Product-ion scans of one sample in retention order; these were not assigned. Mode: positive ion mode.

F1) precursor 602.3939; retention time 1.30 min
m/z | norm. int.
104.108 | 3
184.073 | 11
526.330 | 6
544.341 | 100
602.393 | 11

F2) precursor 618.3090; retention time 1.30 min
m/z | norm. int.
104.108 | 3
162.947 | 1
282.050 | 1
296.050 | 1
319.195 | 6
439.197 | 2
455.188 | 5
499.221 | 4
502.263 | 7
506.741 | 1
558.286 | 18
559.168 | 2
616.341 | 1
618.308 | 100

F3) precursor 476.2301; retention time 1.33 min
m/z | norm. int.
147.117 | 3
223.052 | 3
255.066 | 10
279.119 | 4
375.116 | 9
419.076 | 2
419.095 | 6
431.177 | 100
435.114 | 22
435.131 | 7
476.232 | 62

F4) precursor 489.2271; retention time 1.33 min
m/z | norm. int.
59.063 | 23
79.052 | 1
105.074 | 2
133.061 | 4
134.063 | 2
231.107 | 2
233.121 | 1
310.175 | 5
416.213 | 7
426.354 | 4
472.281 | 6
489.228 | 100

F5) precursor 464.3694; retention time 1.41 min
m/z | norm. int.
187.148 | 2
223.052 | 5
223.169 | 7
259.011 | 5
279.111 | 3
335.039 | 4
335.053 | 2
391.109 | 18
401.346 | 3
411.319 | 7
429.336 | 8
447.171 | 100
447.349 | 16
464.364 | 19

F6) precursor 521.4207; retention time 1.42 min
m/z | norm. int.
86.097 | 4
104.108 | 22
105.111 | 6
125.000 | 6
166.062 | 2
184.073 | 100
185.076 | 29
258.112 | 3
338.278 | 4
444.259 | 3
503.333 | 54
519.684 | 4

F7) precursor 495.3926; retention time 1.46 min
m/z | norm. int.
184.072 | 66
267.167 | 100
367.357 | 14
375.134 | 14
435.167 | 45
435.244 | 7
441.346 | 5
441.369 | 5
441.385 | 15
450.179 | 15
454.156 | 87
477.322 | 16
477.374 | 52
477.393 | 56
478.321 | 16
478.356 | 47

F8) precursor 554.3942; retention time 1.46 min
m/z | norm. int.
184.073 | 34
478.329 | 5
496.341 | 100
554.394 | 15

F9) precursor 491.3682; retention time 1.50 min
m/z | norm. int.
59.062 | 1
184.069 | 3
193.123 | 3
431.160 | 4
431.180 | 4
474.369 | 3
491.374 | 100

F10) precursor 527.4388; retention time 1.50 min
m/z | norm. int.
59.062 | 19
104.109 | 21
113.101 | 2
124.994 | 6
184.070 | 25
240.112 | 3
312.119 | 7
312.135 | 3
337.270 | 7
455.190 | 16
502.335 | 34
510.317 | 21
510.407 | 17
525.668 | 9
527.438 | 100

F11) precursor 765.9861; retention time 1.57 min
m/z | norm. int.
459.249 | 25
518.321 | 100
519.329 | 5
765.986 | 25

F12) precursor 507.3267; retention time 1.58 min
m/z | norm. int.
104.107 | 12
184.072 | 27
313.277 | 7
403.219 | 3
447.200 | 2
459.248 | 37
462.290 | 6
478.327 | 19
490.234 | 3
496.341 | 100
497.331 | 3
498.316 | 8
507.325 | 82

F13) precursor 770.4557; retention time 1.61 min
m/z | norm. int.
104.109 | 30
184.074 | 37
327.284 | 7
331.925 | 4
478.330 | 44
496.339 | 100
518.312 | 11
519.343 | 5
549.263 | 19
596.181 | 10
629.210 | 3
629.229 | 8
709.411 | 5
710.218 | 4
710.260 | 21
732.301 | 7
768.018 | 11

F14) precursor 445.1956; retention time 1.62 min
m/z | norm. int.
147.020 | 4
193.038 | 5
215.139 | 3
223.050 | 28
227.080 | 5
243.184 | 3
271.209 | 16
279.118 | 20
333.063 | 15
335.171 | 2
389.124 | 53
428.121 | 2
445.190 | 100

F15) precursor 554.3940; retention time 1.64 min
m/z | norm. int.
104.108 | 3
184.073 | 14
478.329 | 8
496.340 | 100
554.393 | 12

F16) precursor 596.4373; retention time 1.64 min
m/z | norm. int.
104.107 | 9
184.073 | 25
279.113 | 3
419.180 | 4
421.189 | 2
431.180 | 2
478.254 | 7
478.328 | 9
479.326 | 3
480.262 | 5
483.750 | 3
496.339 | 100
497.343 | 39
523.362 | 4
534.288 | 30
535.291 | 2
536.290 | 14
549.154 | 11
578.482 | 3
579.175 | 28
596.433 | 23

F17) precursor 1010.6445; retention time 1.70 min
m/z | norm. int.
104.109 | 1
459.250 | 2
485.270 | 4
496.312 | 1
496.339 | 5
497.343 | 2
498.331 | 1
518.320 | 26
519.323 | 5
520.326 | 6
522.344 | 1
522.365 | 3
532.339 | 2
534.272 | 1
534.304 | 1
544.337 | 20
545.345 | 2
560.295 | 2
762.981 | 1
811.491 | 2
926.499 | 1
992.547 | 1
997.669 | 1
1010.648 | 100

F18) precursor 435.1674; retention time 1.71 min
m/z | norm. int.
83.059 | 5
117.016 | 2
147.025 | 10
165.031 | 45
183.041 | 45
215.081 | 2
229.001 | 100
379.120 | 8

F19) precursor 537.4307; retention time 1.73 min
m/z | norm. int.
59.066 | 5
117.007 | 3
147.019 | 3
165.032 | 4
183.040 | 18
229.003 | 40
230.005 | 10
279.232 | 3
339.252 | 7
379.118 | 4
380.102 | 4
380.121 | 2
435.169 | 23
436.172 | 100
466.385 | 6
477.214 | 4
478.220 | 11
484.375 | 3
491.235 | 4
492.211 | 3
492.240 | 46
496.350 | 5
497.347 | 3
501.381 | 3
502.392 | 22
519.409 | 11
520.312 | 6
520.402 | 17

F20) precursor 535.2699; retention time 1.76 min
m/z | norm. int.
59.062 | 16
104.111 | 2
119.056 | 1
119.086 | 6
119.099 | 1
120.095 | 1
255.148 | 3
384.178 | 4
435.167 | 6
476.237 | 1
504.331 | 3
518.264 | 16
535.275 | 100

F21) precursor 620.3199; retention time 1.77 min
m/z | norm. int.
104.109 | 4
162.949 | 1
184.074 | 3
240.094 | 1
259.014 | 1
321.211 | 4
441.207 | 1
445.207 | 3
457.203 | 5
465.180 | 4
501.234 | 3
504.279 | 9
521.241 | 1
560.302 | 12
620.324 | 100

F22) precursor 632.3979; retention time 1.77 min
m/z | norm. int.
83.084 | 2
100.117 | 5
104.110 | 1
119.088 | 8
133.067 | 2
184.073 | 13
213.110 | 2
237.171 | 3
413.204 | 4
498.149 | 7
522.340 | 5
533.287 | 13
533.308 | 4
559.307 | 5
570.176 | 5
572.154 | 3
572.188 | 6
574.374 | 9
574.396 | 3
597.317 | 3
614.159 | 1
632.393 | 100

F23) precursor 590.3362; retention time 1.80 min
m/z | norm. int.
100.113 | 5
165.030 | 3
183.041 | 8
229.003 | 25
379.105 | 5
435.168 | 100
491.229 | 26
510.431 | 2
590.334 | 53

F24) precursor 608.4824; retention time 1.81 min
m/z | norm. int.
88.114 | 13
104.107 | 9
143.153 | 6
184.075 | 25
254.001 | 6
277.215 | 6
279.230 | 40
295.223 | 8
313.250 | 17
339.295 | 9
352.176 | 6
387.329 | 14
401.346 | 6
443.331 | 15
461.363 | 7
465.179 | 6
473.366 | 6
488.311 | 8
491.376 | 6
504.349 | 12
519.415 | 14
537.431 | 23
548.318 | 13
550.346 | 23
555.439 | 51
573.453 | 100
591.460 | 91
608.486 | 51

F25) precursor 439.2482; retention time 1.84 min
m/z | norm. int.
135.081 | 4
263.130 | 4
319.196 | 100
320.202 | 2
379.217 | 15
379.258 | 2
439.247 | 25

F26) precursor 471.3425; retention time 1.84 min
m/z | norm. int.
117.069 | 1
119.085 | 3
119.094 | 1
135.084 | 1
366.133 | 1
415.221 | 2
418.336 | 2
454.361 | 3
471.343 | 100

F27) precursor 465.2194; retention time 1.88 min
m/z | norm. int.
113.001 | 8
119.086 | 12
129.071 | 5
145.101 | 4
147.017 | 8
147.028 | 6
165.032 | 5
167.062 | 6
195.045 | 15
197.072 | 16
207.116 | 6
213.051 | 40
220.123 | 35
223.152 | 12
235.148 | 100
236.156 | 6
237.166 | 24
259.015 | 86
281.104 | 20
299.123 | 10
313.146 | 11
331.146 | 60
377.104 | 5
387.201 | 6
409.129 | 6
447.342 | 6
448.356 | 6
463.715 | 5

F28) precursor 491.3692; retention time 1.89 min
m/z | norm. int.
117.011 | 5
147.020 | 4
165.032 | 9
183.042 | 16
229.003 | 44
379.108 | 10
417.159 | 2
435.172 | 100
491.376 | 4

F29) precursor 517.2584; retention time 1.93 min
m/z | norm. int.
104.104 | 2
104.117 | 4
119.087 | 34
328.296 | 4
457.290 | 20
458.292 | 100
500.379 | 14
517.261 | 59

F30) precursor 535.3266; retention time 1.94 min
m/z | norm. int.
86.094 | 5
104.106 | 12
104.116 | 8
117.076 | 6
119.084 | 22
280.115 | 6
321.201 | 6
377.098 | 3
414.953 | 18
433.152 | 11
434.158 | 100
434.180 | 11
435.171 | 4
475.284 | 17
475.306 | 23
490.208 | 4
492.341 | 12
504.357 | 29
510.367 | 4
518.260 | 57

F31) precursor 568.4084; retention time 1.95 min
m/z | norm. int.
104.109 | 2
184.073 | 13
492.346 | 6
510.357 | 100
568.409 | 11

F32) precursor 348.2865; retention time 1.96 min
m/z | norm. int.
79.059 | 5
98.986 | 18
133.068 | 12
139.011 | 2
145.104 | 12
174.993 | 4
176.989 | 17
220.124 | 19
223.151 | 8
235.152 | 22
253.000 | 31
265.167 | 3
303.239 | 12
331.010 | 73
331.145 | 12
348.290 | 100

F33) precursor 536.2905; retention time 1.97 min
m/z | norm. int.
88.117 | 3
165.030 | 3
183.041 | 19
184.072 | 14
184.081 | 3
229.003 | 39
415.044 | 6
434.170 | 22
435.169 | 100
439.177 | 17
477.260 | 2
479.221 | 4
491.230 | 17
491.253 | 11
501.397 | 40
519.409 | 28
536.292 | 8

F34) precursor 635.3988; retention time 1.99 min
m/z | norm. int.
86.059 | 11
88.111 | 11
104.108 | 36
119.088 | 29
120.091 | 3
184.068 | 12
398.218 | 6
532.274 | 38
553.238 | 66
553.266 | 100
575.281 | 11
591.330 | 14
617.183 | 15
618.204 | 74

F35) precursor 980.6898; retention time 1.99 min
m/z | norm. int.
473.265 | 6
492.347 | 11
532.337 | 100
980.696 | 43

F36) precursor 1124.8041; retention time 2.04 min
m/z | norm. int.
473.264 | 3
530.357 | 15
532.337 | 100
533.346 | 3
594.377 | 7
1124.812 | 87

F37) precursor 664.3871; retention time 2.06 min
m/z | norm. int.
105.071 | 4
116.107 | 3
133.070 | 2
184.070 | 6
219.171 | 4
229.082 | 2
253.126 | 2
259.167 | 4
263.130 | 2
265.113 | 2
295.113 | 2
295.127 | 2
351.185 | 3
379.083 | 3
407.252 | 5
473.269 | 2
501.191 | 7
517.210 | 8
517.245 | 5
527.304 | 2
531.270 | 8
535.209 | 3
535.229 | 15
548.115 | 2
560.311 | 8
647.210 | 17
647.356 | 72
664.388 | 100

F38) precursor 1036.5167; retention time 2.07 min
m/z | norm. int.
119.086 | 4
307.118 | 2
397.202 | 6
411.181 | 3
506.361 | 3
531.274 | 100
548.302 | 45
1036.511 | 32

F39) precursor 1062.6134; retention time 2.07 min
m/z | norm. int.
473.264 | 6
531.283 | 2
532.333 | 100
553.254 | 2
554.258 | 8
574.334 | 5
576.329 | 12
1062.610 | 30

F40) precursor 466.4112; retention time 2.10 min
m/z | norm. int.
133.086 | 3
135.119 | 2
189.168 | 1
199.149 | 1
239.150 | 15
279.228 | 3
287.232 | 1
292.306 | 3
305.247 | 2
329.236 | 1
345.205 | 2
346.214 | 2
347.273 | 1
385.354 | 5
389.334 | 2
389.348 | 1
393.087 | 2
395.335 | 3
403.357 | 26
406.192 | 4
413.345 | 18
421.352 | 5
423.283 | 3
431.353 | 24
448.327 | 2
449.162 | 3
449.366 | 21
466.411 | 100

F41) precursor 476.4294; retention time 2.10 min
m/z | norm. int.
100.114 | 18
177.110 | 6
281.061 | 3
295.196 | 50
296.199 | 100
355.221 | 12
356.220 | 46
356.252 | 17
416.297 | 3
420.234 | 6
459.252 | 7
459.280 | 7
476.430 | 95

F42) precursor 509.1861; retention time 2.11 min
m/z | norm. int.
104.108 | 8
124.999 | 2
147.120 | 3
149.024 | 1
184.074 | 3
185.078 | 1
215.141 | 3
223.052 | 10
241.065 | 4
243.180 | 1
271.210 | 3
279.118 | 6
321.035 | 6
323.032 | 4
335.177 | 4
335.201 | 1
378.089 | 2
379.100 | 6
380.096 | 4
380.113 | 1
397.047 | 2
397.066 | 4
435.158 | 4
436.162 | 6
453.121 | 16
492.218 | 6
492.235 | 4
509.187 | 100

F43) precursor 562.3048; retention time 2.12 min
m/z | norm. int.
74.100 | 15
88.109 | 1
119.081 | 1
119.091 | 3
162.952 | 1
200.041 | 1
307.118 | 2
341.317 | 2
377.088 | 1
397.195 | 1
433.147 | 6
503.250 | 6
503.271 | 2
531.279 | 11
545.307 | 1
562.309 | 100

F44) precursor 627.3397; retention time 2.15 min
m/z | norm. int.
97.076 | 100
139.126 | 17
231.176 | 6
553.245 | 9
597.880 | 9
610.238 | 26
610.254 | 9
610.504 | 9

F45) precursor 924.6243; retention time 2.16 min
m/z | norm. int.
195.122 | 31
377.326 | 62
394.353 | 100
531.277 | 4
546.356 | 3
554.258 | 4
864.598 | 4
924.615 | 18

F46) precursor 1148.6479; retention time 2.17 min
m/z | norm. int.
88.112 | 3
532.337 | 4
546.358 | 13
553.258 | 14
554.260 | 11
615.451 | 4
616.400 | 5
617.301 | 2
617.473 | 33
618.292 | 3
618.375 | 100
618.479 | 28
789.399 | 4
892.461 | 7
1088.492 | 3
1088.618 | 3
1118.579 | 3
1148.656 | 26

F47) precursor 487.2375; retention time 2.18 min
m/z | norm. int.
85.067 | 1
133.042 | 1
146.988 | 1
149.039 | 1
151.052 | 7
179.001 | 1
197.011 | 1
217.099 | 12
235.109 | 21
281.071 | 23
281.146 | 1
341.313 | 1
426.965 | 1
429.114 | 1
444.268 | 3
487.240 | 100

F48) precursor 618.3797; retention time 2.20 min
m/z | norm. int.
88.075 | 1
88.113 | 19
119.089 | 1
338.238 | 1
339.266 | 2
340.250 | 1
397.209 | 1
531.271 | 3
533.346 | 1
558.181 | 1
558.383 | 1
558.429 | 1
558.459 | 1
559.176 | 2
559.280 | 1
616.525 | 1
618.377 | 100

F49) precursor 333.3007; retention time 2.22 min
m/z | norm. int.
59.062 | 3
84.086 | 12
89.058 | 21
98.987 | 13
150.057 | 33
151.097 | 100
208.178 | 19
255.958 | 7
282.163 | 11
315.214 | 16

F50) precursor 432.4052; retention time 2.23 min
m/z | norm. int.
69.037 | 3
100.114 | 16
107.085 | 3
119.085 | 41
129.054 | 2
133.064 | 3
133.085 | 2
135.081 | 20
281.130 | 2
281.140 | 9
295.202 | 3
391.158 | 3
397.204 | 3
414.348 | 3
415.213 | 100
415.246 | 6
415.269 | 2
432.406 | 43

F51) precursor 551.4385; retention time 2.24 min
m/z | norm. int.
119.086 | 23
120.088 | 9
121.095 | 2
133.066 | 3
134.069 | 2
135.080 | 2
184.076 | 7
236.152 | 3
237.167 | 6
238.165 | 9
265.138 | 3
279.125 | 5
295.194 | 58
298.145 | 5
309.130 | 7
310.140 | 9
400.207 | 2
413.193 | 6
414.194 | 4
436.176 | 3
491.214 | 4
491.303 | 6
491.353 | 2
533.235 | 2
533.278 | 3
533.449 | 4
534.290 | 100
551.437 | 67

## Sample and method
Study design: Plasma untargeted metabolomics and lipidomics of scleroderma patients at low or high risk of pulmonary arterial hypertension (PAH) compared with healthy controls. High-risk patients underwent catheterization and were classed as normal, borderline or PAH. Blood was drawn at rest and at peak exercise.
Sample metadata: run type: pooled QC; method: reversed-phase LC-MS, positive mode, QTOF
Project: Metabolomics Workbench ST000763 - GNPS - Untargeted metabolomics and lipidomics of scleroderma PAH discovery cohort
